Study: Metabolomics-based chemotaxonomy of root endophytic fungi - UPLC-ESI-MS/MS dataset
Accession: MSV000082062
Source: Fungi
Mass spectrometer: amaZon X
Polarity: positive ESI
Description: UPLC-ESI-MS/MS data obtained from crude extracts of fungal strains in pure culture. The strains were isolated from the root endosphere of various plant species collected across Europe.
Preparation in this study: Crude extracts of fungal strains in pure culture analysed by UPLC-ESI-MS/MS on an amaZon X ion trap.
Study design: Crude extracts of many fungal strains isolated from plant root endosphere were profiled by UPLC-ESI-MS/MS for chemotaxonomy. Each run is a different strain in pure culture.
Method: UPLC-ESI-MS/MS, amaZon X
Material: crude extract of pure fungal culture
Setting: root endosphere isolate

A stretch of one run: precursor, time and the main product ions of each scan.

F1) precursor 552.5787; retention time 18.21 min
• [359.9218:12]
• [361.8780:100]
• [362.8871:14]
• [471.6632:10]
• [473.1795:10]
• [474.2586:14]
• [491.8428:16]
• [493.0933:12]
• [523.2307:12]
• [523.5566:13]

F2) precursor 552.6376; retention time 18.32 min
• [359.8980:13]
• [361.8848:100]
• [471.6742:13]
• [490.7314:11]
• [491.5608:9]
• [492.4817:13]
• [492.8780:16]
• [493.8208:11]
• [523.1083:11]
• [523.6143:14]

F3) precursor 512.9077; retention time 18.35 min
• [455.2808:48]
• [471.6622:100]
• [473.3816:64]
• [485.8443:52]
• [486.2690:65]
• [489.1995:50]
• [491.5741:64]
• [492.3121:57]
• [492.5915:48]
• [493.0379:71]

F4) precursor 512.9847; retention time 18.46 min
• [466.7759:56]
• [471.6730:48]
• [475.4029:48]
• [485.6884:73]
• [486.0863:77]
• [490.9132:68]
• [491.4251:61]
• [492.3168:100]
• [493.5114:58]
• [503.4306:56]

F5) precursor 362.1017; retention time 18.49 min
• [156.0587:16]
• [171.9572:29]
• [199.9631:66]
• [261.9586:51]
• [286.9680:20]
• [289.8548:100]
• [317.8430:17]
• [342.7028:18]
• [344.9310:20]
• [347.8969:16]

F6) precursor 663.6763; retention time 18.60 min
• [495.1516:7]
• [551.2548:69]
• [552.2401:36]
• [553.2950:6]
• [607.2898:100]
• [608.2633:41]
• [609.2714:5]
• [647.3179:29]
• [648.3564:10]
• [649.3359:5]

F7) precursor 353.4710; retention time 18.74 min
• [165.0536:92]
• [214.9639:100]
• [216.0016:14]
• [217.0006:34]
• [285.0386:79]
• [285.9957:14]
• [287.0016:25]
• [320.9702:36]
• [323.0025:17]
• [334.0207:10]

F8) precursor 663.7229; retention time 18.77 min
• [495.1880:14]
• [496.2059:5]
• [551.2616:56]
• [552.3012:21]
• [553.2495:4]
• [607.3009:100]
• [608.2811:36]
• [647.2713:10]
• [647.4694:6]
• [648.2938:4]

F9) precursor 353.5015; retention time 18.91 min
• [165.0545:74]
• [214.9835:100]
• [216.9792:25]
• [285.0261:72]
• [286.0151:9]
• [286.9904:18]
• [320.9844:34]
• [321.9847:8]
• [323.0116:7]
• [334.1168:18]

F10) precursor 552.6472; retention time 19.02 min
• [361.8607:100]
• [362.8769:18]
• [474.7648:13]
• [491.0235:17]
• [491.5097:18]
• [492.2500:13]
• [492.8101:18]
• [493.4384:16]
• [495.2203:20]
• [523.8295:13]

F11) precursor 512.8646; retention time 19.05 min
• [233.2095:36]
• [433.7742:53]
• [474.3029:46]
• [485.2460:100]
• [487.4701:60]
• [487.8820:43]
• [495.4920:33]
• [499.9320:30]
• [502.9357:34]
• [505.0855:98]

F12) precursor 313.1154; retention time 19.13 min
• [111.0533:55]
• [140.0530:56]
• [187.0645:35]
• [201.2467:37]
• [219.1155:44]
• [239.0843:48]
• [243.0845:48]
• [257.2282:100]
• [258.2560:40]
• [283.9595:41]

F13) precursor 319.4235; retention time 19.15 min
• [165.0051:32]
• [181.0215:100]
• [183.1344:5]
• [219.0216:5]
• [251.0644:38]
• [252.1273:10]
• [272.0219:5]
• [287.0151:17]
• [297.7455:7]
• [301.1684:8]

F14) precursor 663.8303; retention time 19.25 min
• [495.1844:18]
• [521.4290:5]
• [551.2334:57]
• [551.4541:4]
• [552.2985:21]
• [607.3043:100]
• [608.2629:30]
• [609.2197:5]
• [639.9287:4]
• [648.2790:7]

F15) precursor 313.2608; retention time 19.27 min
• [101.1348:58]
• [123.1582:36]
• [125.1178:54]
• [151.1706:46]
• [159.1156:46]
• [221.1156:64]
• [238.7409:60]
• [257.0880:100]
• [257.2083:37]
• [299.6784:67]

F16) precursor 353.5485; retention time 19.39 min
• [165.0199:68]
• [165.9808:5]
• [214.9856:100]
• [216.0058:8]
• [216.9417:36]
• [284.9814:72]
• [286.0226:11]
• [286.9794:24]
• [321.0300:13]
• [323.0146:4]

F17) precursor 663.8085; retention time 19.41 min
• [494.9767:4]
• [495.2619:8]
• [496.2820:6]
• [551.2180:63]
• [552.3147:22]
• [553.2582:8]
• [607.2838:100]
• [608.2452:31]
• [608.3554:4]
• [609.2075:4]
